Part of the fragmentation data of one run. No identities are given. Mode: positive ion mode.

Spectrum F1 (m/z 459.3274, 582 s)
116.0552 (61);
147.1159 (61);
149.0900 (56);
158.9722 (55);
162.1268 (61);
184.8928 (71);
199.1469 (63);
223.1749 (59);
231.8599 (72);
237.1572 (65);
260.8733 (56);
319.7229 (72);
354.0524 (76);
426.1598 (65);
436.2111 (59);
439.3303 (59);
456.3377 (100);
457.3598 (87)

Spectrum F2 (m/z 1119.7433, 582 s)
251.1602 (2);
471.1084 (2);
571.3597 (100);
572.3625 (30);
573.3645 (10)

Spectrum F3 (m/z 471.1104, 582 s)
97.1001 (9);
116.0499 (21);
128.1457 (11);
155.0814 (9);
172.1129 (28);
190.0379 (10);
242.2448 (9);
254.9377 (9);
289.8319 (10);
303.1422 (9);
341.2011 (9);
352.2271 (10);
353.2327 (10);
370.2400 (9);
433.7661 (10);
455.2202 (9);
468.4497 (9);
471.1038 (100)

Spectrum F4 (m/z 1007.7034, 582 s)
135.0775 (3);
158.9722 (3);
193.1261 (3);
251.1648 (7);
294.9369 (3);
383.3524 (3);
437.1885 (3);
459.3223 (28);
460.3210 (6);
473.1355 (3);
531.3022 (3);
536.8450 (4);
571.3592 (100);
572.3647 (29);
573.3618 (4);
593.3008 (3);
1004.6578 (4);
1007.6884 (5)

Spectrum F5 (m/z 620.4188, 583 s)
144.0635 (38);
152.0746 (37);
209.1077 (36);
339.2157 (34);
357.1790 (36);
414.9475 (43);
441.3769 (36);
450.2567 (35);
521.2207 (41);
551.2654 (57);
577.5295 (39);
583.3895 (41);
586.3112 (37);
601.4509 (38);
617.4188 (100);
617.9312 (51);
618.4299 (39);
618.5784 (43)

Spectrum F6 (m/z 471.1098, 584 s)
116.0502 (17);
121.0743 (18);
128.1403 (20);
164.1404 (21);
172.1127 (100);
173.1162 (26);
187.1133 (19);
240.7817 (19);
265.0724 (16);
288.0353 (29);
289.2087 (18);
299.1872 (18);
345.8536 (18);
369.2330 (19);
395.1534 (19);
431.3939 (17);
468.3034 (25);
469.3229 (23)

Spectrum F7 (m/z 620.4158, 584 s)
98.9782 (5);
139.1232 (7);
189.1635 (5);
298.2412 (6);
308.2018 (5);
308.3126 (7);
311.1966 (5);
313.2936 (5);
460.2321 (5);
463.2281 (5);
466.2208 (5);
547.3364 (5);
603.3347 (7);
609.9284 (5);
617.4173 (9);
617.5198 (7);
618.4356 (12);
620.4099 (100)

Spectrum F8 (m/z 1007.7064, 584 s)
149.0924 (8);
161.1275 (8);
179.1409 (9);
191.1039 (9);
251.1604 (16);
299.1631 (8);
430.9104 (9);
441.3349 (9);
459.3209 (25);
508.5749 (8);
571.3564 (100);
572.3602 (42);
573.3729 (8);
588.3370 (9);
659.3862 (8);
715.4715 (7);
928.5175 (8);
944.3718 (7)

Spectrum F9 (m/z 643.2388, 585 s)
273.1407 (2);
313.2700 (2);
519.1921 (2);
537.2114 (3);
539.2076 (2);
551.2023 (2);
565.1978 (2);
584.2163 (4);
585.2128 (2);
593.1938 (5);
594.1921 (2);
594.3511 (2);
595.1892 (3);
625.2202 (10);
626.2303 (5);
627.2159 (2);
641.4424 (2);
643.2332 (100)

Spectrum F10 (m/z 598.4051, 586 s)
133.0915 (11);
150.0543 (12);
159.1155 (10);
201.1607 (12);
243.2035 (10);
289.1890 (11);
362.2798 (10);
377.2206 (14);
397.7569 (11);
471.2420 (13);
521.8035 (12);
557.8085 (11);
593.9179 (12);
595.3815 (11);
595.4498 (12);
596.3546 (13);
596.4210 (18);
598.3976 (100)

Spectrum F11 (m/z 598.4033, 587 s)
89.0562 (5);
177.1119 (5);
184.8904 (5);
189.0491 (5);
195.1565 (5);
226.9525 (7);
251.1577 (5);
322.1877 (6);
398.2333 (5);
401.2298 (6);
403.2776 (5);
445.2078 (5);
461.2796 (5);
483.3256 (5);
541.3933 (5);
596.3936 (8);
596.4202 (10);
598.3954 (100)

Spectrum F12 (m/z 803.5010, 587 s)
147.0365 (9);
177.1066 (8);
189.1119 (8);
226.9485 (9);
239.0988 (8);
243.1630 (9);
313.2769 (8);
348.2904 (9);
401.3215 (8);
420.2235 (8);
480.2936 (8);
494.5748 (10);
497.3098 (30);
498.3147 (11);
602.4317 (9);
739.2954 (11);
799.5960 (8);
803.4898 (100)

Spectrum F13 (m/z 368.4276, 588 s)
92.0580 (5);
119.0873 (6);
134.0984 (5);
173.1304 (5);
184.8873 (6);
187.1431 (5);
196.1722 (5);
218.8635 (5);
227.1769 (9);
233.0614 (6);
243.1779 (5);
294.1237 (5);
310.3123 (5);
323.2310 (7);
328.2313 (5);
331.2565 (6);
366.3251 (5);
368.4232 (100)

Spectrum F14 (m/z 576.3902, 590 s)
177.1089 (5);
181.1580 (5);
189.1279 (6);
349.2280 (5);
380.2913 (4);
383.2859 (5);
538.2330 (5);
539.2300 (6);
541.2300 (5);
561.2786 (4);
572.3600 (5);
573.3724 (22);
573.4490 (5);
573.9066 (10);
574.1970 (6);
574.3827 (12);
574.4536 (10);
576.3824 (100)

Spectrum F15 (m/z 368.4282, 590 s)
131.0892 (4);
135.1237 (5);
140.9745 (4);
175.1465 (5);
181.1205 (5);
184.8846 (7);
193.1204 (8);
213.0750 (5);
220.2113 (4);
233.2286 (4);
241.0689 (5);
241.1951 (5);
245.1498 (6);
254.8690 (5);
297.2691 (5);
350.2834 (6);
366.2827 (5);
368.4247 (100)

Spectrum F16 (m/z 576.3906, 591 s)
165.1467 (27);
167.0321 (25);
184.8847 (26);
185.1203 (30);
205.1147 (28);
226.9494 (48);
235.1278 (25);
336.2601 (26);
348.8955 (26);
370.2936 (26);
444.3004 (29);
493.4591 (27);
514.3727 (33);
538.2322 (41);
573.3710 (100);
573.4263 (72);
573.9048 (37);
574.3855 (76)

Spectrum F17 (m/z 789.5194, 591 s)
121.1182 (11);
180.1015 (10);
184.0848 (10);
226.9473 (12);
259.2364 (9);
271.1046 (9);
335.1479 (9);
415.2882 (9);
493.2337 (9);
497.3080 (40);
498.3026 (13);
533.2673 (12);
534.2747 (9);
545.8242 (10);
591.3920 (9);
758.5377 (11);
787.5470 (12);
789.5109 (100)

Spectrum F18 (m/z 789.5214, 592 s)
184.0721 (4);
226.9803 (4);
239.2330 (4);
249.2154 (4);
313.2787 (5);
315.1852 (5);
367.2000 (3);
418.3205 (3);
497.3092 (29);
498.3166 (6);
533.2739 (10);
539.2885 (3);
572.5194 (3);
627.4431 (3);
664.4091 (4);
709.3768 (4);
767.5287 (3);
789.5127 (100)

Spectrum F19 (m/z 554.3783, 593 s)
93.0698 (7);
142.9391 (7);
157.0934 (6);
263.1227 (6);
276.1558 (7);
283.2199 (7);
323.2141 (9);
329.2067 (7);
341.3349 (7);
387.2172 (6);
403.7097 (6);
469.3731 (7);
483.3478 (7);
544.3756 (7);
551.3649 (12);
552.3494 (9);
552.4026 (12);
554.3701 (100)

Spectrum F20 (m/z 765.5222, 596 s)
97.1040 (6);
147.1174 (8);
173.1336 (7);
183.1169 (11);
313.2733 (100);
314.2752 (19);
347.2149 (12);
465.3514 (8);
476.3315 (9);
505.3812 (7);
506.3902 (9);
545.4177 (24);
546.4249 (8);
585.4520 (23);
586.4500 (10);
603.4644 (14);
748.5088 (10);
765.5190 (21)

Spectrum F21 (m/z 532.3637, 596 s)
144.0802 (8);
177.1248 (8);
179.0745 (8);
179.1411 (8);
212.1667 (7);
224.0916 (8);
272.2692 (9);
367.3154 (12);
395.7234 (9);
481.2615 (7);
483.3466 (9);
509.8144 (7);
513.3484 (11);
522.3663 (9);
529.3763 (13);
529.8821 (8);
530.3876 (7);
532.3585 (100)

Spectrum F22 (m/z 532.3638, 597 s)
151.1090 (3);
174.0867 (3);
211.1732 (2);
226.9449 (3);
249.1382 (2);
256.1753 (3);
289.2019 (3);
298.1621 (3);
343.2452 (3);
366.2600 (3);
395.2156 (4);
498.4189 (3);
521.8692 (4);
529.3827 (8);
529.4247 (4);
529.8785 (4);
530.3745 (5);
532.3580 (100)

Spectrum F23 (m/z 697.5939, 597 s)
139.1138 (24);
156.9758 (22);
158.9646 (27);
163.0712 (23);
279.2297 (22);
293.1655 (23);
301.6884 (30);
339.0765 (33);
383.1964 (26);
401.3107 (100);
402.3151 (37);
422.2448 (27);
479.3292 (25);
563.2877 (23);
676.4202 (23);
680.5418 (27);
695.4313 (23);
695.4739 (33)

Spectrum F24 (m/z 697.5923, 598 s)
263.1640 (6);
317.1375 (5);
331.1553 (5);
334.2666 (7);
401.3096 (27);
402.3151 (11);
403.3032 (7);
411.2984 (5);
445.2574 (6);
446.1819 (6);
473.2740 (5);
523.3403 (7);
693.4850 (6);
694.3553 (5);
694.4188 (7);
695.4150 (6);
695.4589 (6);
697.5850 (100)

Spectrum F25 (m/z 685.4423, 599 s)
171.1185 (8);
176.1144 (10);
193.0957 (8);
211.1214 (9);
247.1797 (8);
257.1103 (8);
267.1723 (20);
307.0952 (8);
409.2464 (8);
441.1970 (8);
491.4141 (8);
641.4128 (8);
641.5465 (8);
674.3926 (8);
682.4371 (10);
682.5701 (13);
683.4405 (21);
685.4356 (100)

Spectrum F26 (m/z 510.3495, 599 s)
164.0818 (8);
177.1143 (9);
213.1594 (9);
252.1645 (9);
259.2396 (9);
315.2476 (9);
322.1300 (8);
327.2010 (11);
373.2179 (11);
397.2285 (13);
428.7069 (9);
441.2848 (9);
463.3287 (9);
466.5475 (10);
508.3391 (10);
508.5522 (13);
508.5848 (19);
510.3446 (100)

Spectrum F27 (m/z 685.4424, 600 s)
151.1091 (7);
188.0593 (9);
214.1021 (8);
244.1227 (9);
361.2608 (7);
377.3128 (8);
395.2515 (8);
429.2205 (14);
552.2183 (9);
563.3589 (9);
601.3860 (10);
613.2654 (8);
665.2238 (8);
681.4389 (9);
682.3054 (9);
683.4507 (19);
683.6400 (9);
685.4359 (100)

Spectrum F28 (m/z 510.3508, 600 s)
142.9334 (8);
171.0822 (8);
235.1264 (8);
238.9538 (8);
251.1290 (9);
267.1311 (8);
285.8171 (9);
315.2159 (8);
358.7834 (9);
373.2219 (8);
411.3269 (8);
499.3440 (8);
504.2976 (8);
507.3676 (24);
507.4265 (10);
508.3503 (8);
508.5781 (28);
510.3443 (100)

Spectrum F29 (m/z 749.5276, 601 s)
159.1172 (7);
173.1317 (6);
257.1885 (10);
258.1902 (5);
313.2719 (38);
331.2245 (13);
475.3210 (6);
585.4508 (8);
587.4661 (100);
588.4689 (39);
589.4686 (7);
709.3765 (48);
710.3850 (33);
711.3790 (31);
712.3761 (12);
731.5121 (8);
747.4971 (27);
749.5181 (23)

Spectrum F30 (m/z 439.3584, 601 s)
121.0988 (5);
131.0823 (5);
143.0999 (5);
149.0918 (10);
163.1143 (5);
177.1592 (8);
189.1662 (5);
199.1439 (5);
205.1578 (5);
206.1649 (5);
218.1868 (5);
229.1732 (6);
287.2336 (5);
301.2125 (8);
329.2446 (5);
407.4281 (5);
437.3076 (7);
439.3529 (100)

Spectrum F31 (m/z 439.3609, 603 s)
109.0622 (1);
135.1184 (1);
143.0856 (2);
149.0936 (2);
161.1300 (1);
177.1274 (2);
179.1810 (2);
206.8686 (1);
287.2367 (3);
301.2148 (1);
329.2400 (2);
330.2393 (2);
343.2585 (2);
421.3418 (1);
425.3243 (2);
437.3305 (2);
437.3987 (2);
439.3568 (100)

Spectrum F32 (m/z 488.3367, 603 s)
141.1494 (7);
219.1198 (7);
226.9610 (7);
247.1421 (8);
351.2041 (6);
385.3774 (7);
393.2987 (6);
398.3555 (6);
409.1576 (6);
409.3509 (7);
429.1848 (6);
446.3077 (6);
447.3243 (6);
465.2841 (7);
485.3605 (6);
485.3716 (6);
486.3564 (12);
488.3295 (100)

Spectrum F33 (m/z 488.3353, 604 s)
145.1021 (5);
158.9670 (4);
169.0884 (4);
181.0856 (4);
184.8900 (4);
213.1244 (4);
231.1450 (5);
276.1450 (4);
308.8099 (4);
335.2860 (4);
351.2040 (6);
358.2553 (4);
411.2214 (10);
449.3361 (4);
477.8466 (5);
485.3487 (8);
486.3589 (9);
488.3302 (100)

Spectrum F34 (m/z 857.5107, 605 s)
107.9592 (10);
142.9332 (9);
189.0840 (9);
248.0941 (14);
355.1315 (11);
537.2947 (9);
574.2333 (9);
593.3682 (9);
787.4947 (18);
788.4889 (10);
789.5090 (100);
790.5125 (54);
791.5143 (12);
811.5815 (11);
812.4860 (9);
853.4670 (10);
853.7520 (9);
855.5494 (11)

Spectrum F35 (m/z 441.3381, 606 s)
107.0819 (29);
109.0600 (31);
149.0946 (46);
149.1262 (31);
178.1645 (32);
191.1861 (37);
217.1940 (31);
241.1891 (37);
246.7946 (38);
257.1539 (35);
266.2789 (35);
318.1942 (29);
373.2480 (31);
398.2637 (29);
402.3055 (30);
421.8393 (33);
438.3080 (29);
439.3544 (100)

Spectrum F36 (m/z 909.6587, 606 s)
173.0111 (5);
226.9516 (6);
229.1580 (5);
255.0612 (5);
261.2202 (6);
425.3171 (5);
431.9142 (6);
491.4530 (5);
495.5739 (9);
530.5262 (5);
546.2092 (6);
622.2731 (5);
634.8830 (7);
710.4216 (5);
841.4896 (5);
872.3863 (5);
891.6148 (5);
909.6469 (100)

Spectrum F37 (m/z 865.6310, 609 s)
170.9624 (3);
226.9505 (9);
311.0627 (4);
313.1767 (4);
313.2749 (4);
362.9268 (4);
465.3114 (4);
474.3544 (3);
477.3084 (4);
536.7714 (4);
583.2495 (4);
625.4401 (4);
691.3265 (4);
807.1205 (4);
835.4587 (9);
837.4810 (6);
851.4626 (4);
865.6201 (100)

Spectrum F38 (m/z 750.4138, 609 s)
155.0839 (5);
170.1566 (6);
257.1792 (8);
313.2717 (11);
314.2729 (8);
425.3242 (12);
475.3340 (7);
586.4540 (6);
587.4701 (6);
693.3579 (6);
709.3777 (100);
710.3852 (52);
711.3785 (52);
711.4721 (5);
712.3834 (31);
747.4127 (5);
747.5153 (5);
747.5735 (8)

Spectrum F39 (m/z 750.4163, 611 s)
257.1870 (8);
313.2706 (9);
397.2958 (6);
463.3074 (4);
587.4594 (9);
640.9266 (4);
693.3485 (4);
694.3374 (5);
695.3583 (5);
708.7952 (4);
709.3798 (100);
710.3826 (43);
711.3794 (47);
712.3830 (24);
713.3939 (7);
747.4321 (5);
747.5135 (5);
748.5293 (8)

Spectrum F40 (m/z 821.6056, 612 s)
165.0492 (5);
239.2322 (5);
295.2611 (5);
307.0109 (5);
374.8955 (5);
386.1196 (5);
459.1643 (5);
461.2950 (6);
465.1332 (5);
497.3142 (9);
497.6052 (5);
585.2742 (5);
618.7428 (5);
659.6742 (5);
709.1646 (6);
788.6277 (5);
818.5414 (6);
821.5950 (100)

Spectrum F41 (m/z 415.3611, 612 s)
125.0483 (19);
161.1020 (22);
174.0546 (19);
199.1465 (21);
201.1655 (22);
215.1338 (20);
261.2458 (24);
278.1792 (21);
301.3492 (19);
373.2594 (19);
375.2540 (21);
379.3302 (21);
379.3870 (19);
395.3653 (26);
397.3450 (32);
405.8463 (27);
413.2583 (100);
413.4762 (19)

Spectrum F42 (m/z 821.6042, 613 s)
96.0417 (6);
129.0844 (5);
184.0706 (8);
226.9458 (8);
314.8653 (4);
343.2519 (6);
362.9301 (4);
405.2249 (5);
410.4664 (5);
465.3228 (5);
704.3968 (5);
706.7389 (5);
788.4990 (4);
805.9370 (5);
815.9694 (5);
819.5379 (7);
820.0510 (5);
821.5936 (100)

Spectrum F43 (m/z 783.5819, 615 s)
189.0102 (2);
281.1687 (3);
301.1368 (4);
302.1411 (4);
393.2956 (100);
394.2993 (29);
395.3031 (4);
413.2638 (54);
414.2681 (12);
415.2689 (2);
779.5658 (2);
780.5713 (2);
781.5573 (2)

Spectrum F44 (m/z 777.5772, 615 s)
71.0837 (4);
123.0821 (4);
133.0884 (5);
194.9975 (4);
299.1113 (4);
300.8902 (5);
302.1620 (4);
309.1703 (4);
371.3090 (5);
391.3117 (5);
393.2973 (27);
412.8941 (4);
413.2645 (23);
441.3347 (5);
502.2475 (4);
775.3930 (5);
775.5912 (5);
777.5729 (100)

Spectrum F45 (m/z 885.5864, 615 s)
301.1394 (3);
413.2627 (35);
414.2634 (6);
491.4034 (3);
494.5650 (47);
495.2986 (100);
495.5670 (18);
496.3011 (30);
496.5728 (4);
497.3085 (8);
498.3037 (3);
501.3112 (2);
513.3083 (2);
617.2295 (2)

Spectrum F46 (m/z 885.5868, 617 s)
226.9480 (3);
301.1379 (3);
362.9269 (3);
413.2636 (40);
414.2661 (8);
415.2743 (4);
494.5632 (78);
495.2971 (100);
495.3683 (3);
495.5668 (43);
496.3003 (29);
496.5638 (3);
497.3032 (5);
499.1475 (3);
499.2452 (3);
881.5755 (3);
883.5390 (3);
883.6375 (3)

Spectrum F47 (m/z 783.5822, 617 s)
122.0940 (3);
301.1377 (9);
311.2138 (3);
331.2997 (3);
355.2176 (3);
389.3138 (3);
391.2997 (3);
393.2945 (100);
394.3003 (18);
395.3025 (5);
413.2642 (59);
414.2706 (16);
415.2687 (4);
497.3035 (4);
779.5948 (4);
780.5190 (4);
780.5799 (4);
780.8168 (3)

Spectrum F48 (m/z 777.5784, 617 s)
142.0873 (24);
175.1356 (27);
185.0506 (26);
215.1427 (24);
285.1104 (27);
307.2238 (28);
389.3375 (60);
391.2855 (57);
392.3240 (30);
393.2973 (56);
413.2621 (100);
414.2724 (65);
429.2835 (28);
453.2639 (26);
709.4513 (27);
775.4514 (46);
775.5311 (30);
775.6127 (27)

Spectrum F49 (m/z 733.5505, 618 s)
175.1017 (3);
175.1492 (3);
184.0712 (3);
226.9457 (4);
234.1296 (3);
273.1372 (3);
294.9577 (4);
346.2538 (4);
413.2648 (7);
434.8864 (3);
481.3581 (3);
490.5722 (3);
494.5596 (5);
507.4045 (3);
664.9469 (3);
675.2670 (4);
731.4804 (4);
733.5444 (100)

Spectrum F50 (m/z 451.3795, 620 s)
123.1155 (6);
157.1033 (10);
226.9571 (8);
259.2496 (6);
268.1115 (6);
301.1354 (11);
304.1659 (8);
313.1701 (6);
331.2899 (6);
372.2425 (7);
413.2653 (100);
413.3459 (15);
414.2705 (24);
414.3009 (13);
428.3451 (6);
449.2423 (9);
449.3275 (15);
451.3750 (96)

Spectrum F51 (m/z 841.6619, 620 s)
205.0954 (9);
226.9519 (26);
313.3322 (8);
329.2859 (8);
347.0842 (8);
362.9251 (11);
368.4237 (14);
413.2634 (100);
414.2654 (23);
417.3275 (8);
430.9088 (12);
438.2428 (10);
451.3736 (69);
452.3771 (14);
566.8895 (8);
695.4847 (9);
837.4707 (11);
839.5168 (9)

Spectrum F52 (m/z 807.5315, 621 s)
239.2293 (6);
313.2707 (6);
315.1055 (6);
413.2672 (13);
414.2726 (7);
497.3076 (24);
498.3115 (7);
569.3287 (19);
583.3510 (7);
637.3922 (11);
638.3927 (6);
677.4235 (6);
719.4327 (52);
720.4375 (19);
721.4365 (9);
789.5070 (8);
805.5064 (19);
807.5209 (100)

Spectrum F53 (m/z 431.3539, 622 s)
163.1094 (6);
178.9921 (6);
188.1129 (5);
226.9489 (42);
227.9557 (5);
238.0470 (5);
257.1927 (5);
309.1077 (6);
314.0861 (6);
369.3062 (6);
393.2754 (6);
411.2139 (5);
413.2910 (6);
428.3116 (8);
429.2433 (6);
429.3106 (6);
429.3712 (8);
431.3484 (100)

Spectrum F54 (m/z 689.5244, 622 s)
80.8867 (2);
125.9316 (2);
203.1896 (2);
248.1698 (2);
256.2999 (2);
301.0771 (2);
362.2263 (2);
375.2589 (2);
534.2731 (2);
540.3652 (2);
615.1723 (2);
616.1728 (2);
685.4359 (4);
685.5833 (2);
686.4357 (12);
687.1959 (10);
687.4464 (3);
689.5176 (100)

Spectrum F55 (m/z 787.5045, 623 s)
313.2690 (18);
314.1745 (9);
317.2066 (11);
380.8190 (10);
393.2914 (10);
443.1813 (12);
497.3078 (40);
498.3132 (24);
499.3115 (9);
502.2706 (9);
531.2642 (12);
533.2681 (9);
783.5270 (31);
784.5247 (41);
785.3946 (9);
785.5186 (12);
785.5576 (9);
787.4978 (100)

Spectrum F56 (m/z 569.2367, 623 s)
158.9688 (12);
226.9486 (11);
251.1637 (9);
273.1391 (10);
362.9268 (12);
461.2179 (13);
462.2716 (10);
470.2199 (9);
481.1824 (9);
483.1754 (8);
503.2482 (9);
505.2541 (10);
523.2179 (10);
541.2350 (15);
543.2356 (9);
567.3521 (11);
567.5015 (9);
569.2289 (100)

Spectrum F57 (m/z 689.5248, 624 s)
145.1071 (2);
160.9559 (2);
261.1147 (3);
263.1223 (2);
279.1569 (3);
433.2028 (2);
527.3188 (2);
613.1619 (2);
626.3179 (2);
651.5170 (2);
673.4580 (2);
685.4345 (5);
686.2034 (3);
686.4393 (8);
687.2001 (5);
687.4340 (4);
687.4830 (6);
689.5159 (100)

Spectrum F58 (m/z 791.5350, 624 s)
142.9335 (4);
184.0712 (4);
226.9457 (8);
313.1945 (6);
313.2633 (4);
330.2399 (5);
413.2679 (4);
497.3054 (22);
498.3090 (12);
591.5815 (5);
613.4683 (5);
624.4777 (6);
625.4913 (5);
647.4342 (5);
787.5008 (5);
788.5001 (19);
789.5123 (19);
791.5260 (100)

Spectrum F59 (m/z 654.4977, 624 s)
109.0998 (9);
125.0309 (8);
158.9633 (9);
163.0815 (9);
201.0899 (9);
230.1086 (8);
245.1096 (9);
298.2312 (9);
301.1476 (9);
335.2721 (10);
386.2459 (9);
560.2692 (9);
576.3110 (11);
619.2844 (10);
651.3163 (14);
652.4443 (14);
652.5742 (14);
654.4883 (100)

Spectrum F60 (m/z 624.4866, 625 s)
226.9474 (8);
269.1552 (6);
277.0459 (6);
289.1819 (6);
311.2873 (6);
313.2729 (20);
314.2859 (6);
362.2036 (6);
362.9274 (5);
487.3110 (5);
525.0543 (5);
604.4407 (6);
621.3657 (7);
621.8840 (6);
622.4158 (8);
622.5031 (9);
622.8756 (6);
624.4784 (100)

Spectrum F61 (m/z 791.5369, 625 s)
91.0374 (5);
121.0941 (5);
184.0800 (5);
195.0978 (4);
216.9247 (5);
233.1043 (5);
313.2709 (11);
317.2066 (7);
410.4837 (5);
437.2220 (4);
497.3060 (27);
498.3069 (10);
499.3419 (5);
535.2871 (17);
765.6921 (5);
788.4969 (13);
789.5016 (17);
791.5269 (100)

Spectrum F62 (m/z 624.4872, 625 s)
119.0812 (9);
150.1247 (9);
161.0392 (9);
163.1018 (9);
179.1039 (11);
309.2407 (9);
313.2678 (13);
331.1772 (9);
338.2414 (10);
367.2399 (10);
399.7635 (9);
402.3025 (9);
467.3865 (10);
601.2640 (11);
620.4041 (10);
621.4096 (15);
622.4883 (11);
624.4787 (100)

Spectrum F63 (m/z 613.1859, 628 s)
226.9520 (6);
227.1799 (6);
460.2211 (8);
461.2288 (21);
512.1129 (8);
513.1628 (8);
514.1646 (7);
519.2363 (7);
525.1210 (9);
527.1209 (14);
536.2635 (6);
541.1507 (7);
579.3816 (6);
585.1895 (11);
586.1912 (11);
587.1903 (11);
611.4214 (14);
613.1769 (100)

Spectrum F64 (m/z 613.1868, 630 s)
433.2383 (11);
447.2113 (7);
461.2301 (9);
462.2376 (8);
505.2133 (7);
505.2578 (13);
513.1701 (11);
515.1571 (8);
525.1289 (6);
527.1334 (7);
534.2528 (6);
540.1418 (9);
585.1852 (15);
586.1783 (8);
587.1858 (12);
610.5023 (7);
611.4205 (26);
613.1779 (100)

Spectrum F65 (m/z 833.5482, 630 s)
226.9473 (51);
301.0830 (24);
313.2701 (30);
315.0952 (26);
372.1721 (26);
373.1052 (30);
485.2425 (25);
497.3065 (86);
498.2990 (23);
569.3302 (55);
626.3950 (23);
666.4244 (23);
667.4266 (24);
705.4523 (52);
706.4490 (32);
707.4366 (26);
787.4901 (100);
788.4986 (35)

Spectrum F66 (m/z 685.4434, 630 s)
191.1201 (7);
226.9445 (9);
295.1724 (7);
361.1970 (8);
373.2283 (7);
379.9107 (7);
401.2181 (6);
407.2752 (7);
415.2754 (8);
445.2988 (7);
473.3036 (7);
478.8188 (7);
479.2849 (7);
500.0905 (6);
640.4017 (6);
683.4383 (9);
683.5408 (7);
685.4365 (100)

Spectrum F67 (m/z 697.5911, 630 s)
145.0972 (10);
189.0866 (10);
226.9494 (18);
294.8408 (10);
317.2222 (10);
319.2211 (10);
336.1611 (10);
341.1057 (10);
401.3072 (26);
402.3148 (12);
430.9043 (11);
531.3060 (10);
561.7528 (12);
673.3221 (10);
694.5073 (16);
695.4783 (10);
695.6057 (10);
697.5851 (100)

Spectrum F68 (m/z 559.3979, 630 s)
220.9336 (3);
234.1169 (3);
244.1160 (2);
265.1042 (3);
357.1446 (3);
435.9319 (2);
473.3569 (3);
492.3606 (2);
498.3205 (2);
512.4822 (3);
557.3242 (2);
557.3692 (6);
557.4359 (100);
557.5317 (5);
559.3915 (12)

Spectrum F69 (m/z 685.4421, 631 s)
151.0942 (8);
153.0824 (7);
188.0809 (7);
193.0733 (7);
226.9497 (16);
227.1048 (7);
407.2115 (7);
443.2181 (7);
538.4365 (7);
555.2459 (7);
571.4036 (7);
572.2329 (11);
613.2691 (16);
623.2669 (7);
651.4497 (7);
682.4846 (7);
683.4415 (16);
685.4349 (100)

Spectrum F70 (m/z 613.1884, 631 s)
110.0308 (12);
148.0055 (12);
217.0739 (12);
283.2650 (13);
287.1339 (13);
287.2350 (15);
303.1627 (23);
359.2179 (25);
363.7956 (12);
489.2936 (12);
489.3420 (13);
560.3293 (12);
569.3724 (15);
577.3902 (12);
582.8937 (12);
587.1812 (18);
611.2824 (16);
611.4216 (100)

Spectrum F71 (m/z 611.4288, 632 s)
146.1180 (12);
226.9549 (17);
263.1766 (12);
317.1869 (12);
347.1314 (11);
355.1861 (13);
361.2186 (16);
431.3646 (12);
534.2582 (13);
582.2596 (11);
587.1976 (19);
590.5521 (13);
593.6002 (14);
608.9449 (11);
609.2986 (13);
609.4180 (20);
609.4790 (18);
611.4232 (100)

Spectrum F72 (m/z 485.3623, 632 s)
166.0840 (6);
200.1000 (7);
271.1633 (8);
279.1962 (7);
316.8041 (6);
319.1359 (6);
329.1658 (7);
343.3482 (8);
352.8920 (10);
368.7666 (6);
403.8403 (7);
442.3093 (9);
465.3441 (7);
482.2856 (6);
482.3752 (6);
483.3219 (13);
483.3357 (14);
485.3595 (100)

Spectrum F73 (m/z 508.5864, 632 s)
173.1369 (68);
188.0522 (89);
251.1570 (64);
256.3026 (61);
257.2913 (67);
271.3141 (72);
282.3078 (57);
289.7841 (61);
300.9142 (60);
306.8949 (76);
318.1979 (64);
413.2594 (90);
442.3344 (75);
443.3187 (67);
463.3734 (61);
500.3801 (61);
505.3538 (100);
505.4021 (93)

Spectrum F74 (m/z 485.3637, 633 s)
159.1251 (5);
180.0773 (6);
187.0560 (5);
190.9992 (5);
208.0669 (8);
414.2659 (5);
420.9939 (6);
441.3041 (4);
445.3063 (4);
445.3501 (5);
460.2872 (6);
482.2941 (8);
482.5502 (5);
482.7907 (6);
483.3461 (10);
483.5118 (5);
483.7927 (5);
485.3589 (100)

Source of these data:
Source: Cyanobacteria
Instrument: maXis
Preparation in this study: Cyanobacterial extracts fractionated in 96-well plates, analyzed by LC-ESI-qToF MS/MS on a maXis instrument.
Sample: method: LC-ESI-qToF MS/MS, maXis
Data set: Cyanobacteria
